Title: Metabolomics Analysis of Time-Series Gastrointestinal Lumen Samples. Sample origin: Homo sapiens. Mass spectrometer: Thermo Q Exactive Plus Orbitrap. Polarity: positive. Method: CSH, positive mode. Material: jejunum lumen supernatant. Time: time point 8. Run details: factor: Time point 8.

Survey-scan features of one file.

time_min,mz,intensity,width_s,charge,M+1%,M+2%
6.97,450.359,2.2e5,5,-,-,-
6.97,350.256,2.2e5,6,-,-,-
6.97,383.365,2.1e5,5,-,-,-
6.97,687.668,1.8e5,2,-,-,-
6.97,200.193,1.7e5,12,-,-,-
6.98,645.621,7.2e5,3,1,54,-
6.98,654.607,7.0e5,4,1,46,-
6.98,623.549,6.5e5,2,-,-,-
6.98,1217.071,6.0e5,3,1,62,-
6.98,551.505,5.2e5,3,1,43,-
6.98,753.489,4.4e5,2,-,-,-
6.98,154.376,4.4e5,4,-,-,-
6.98,670.635,4.2e5,3,1,43,-
6.98,844.691,4.2e5,3,1,56,-
6.98,675.473,3.8e5,2,-,-,-
6.98,371.317,3.0e5,7,-,-,-
6.98,821.477,2.9e5,2,-,-,-
6.98,150.027,2.8e5,6,-,-,-
6.98,832.691,2.2e5,2,-,-,-
6.98,315.211,1.8e5,17,-,-,-
6.98,679.485,1.8e5,2,-,-,-
6.98,281.268,1.7e5,3,-,-,-
6.98,297.263,1.7e5,4,-,-,-
6.99,279.160,4.0e5,12,-,-,-
6.99,447.349,3.7e5,25,-,-,-
6.99,212.075,3.3e5,27,-,-,-
6.99,226.218,2.9e5,26,-,-,-
6.99,343.333,2.7e5,5,-,-,-
7.00,758.225,7.2e5,3,-,-,-
7.00,236.169,6.4e5,7,-,-,-
7.00,228.106,3.1e5,26,-,-,-
7.00,294.244,2.4e5,9,-,-,-
7.00,332.322,2.2e5,3,-,-,-
7.00,134.780,2.2e5,3,-,-,-
7.00,669.625,9.1e5,4,-,-,-
7.00,626.574,6.9e5,3,-,-,-
7.00,582.552,6.8e5,4,1,47,-
7.00,759.225,5.8e5,3,1,58,32
7.00,620.523,5.2e5,4,-,-,-
7.00,653.586,3.2e5,3,-,-,-
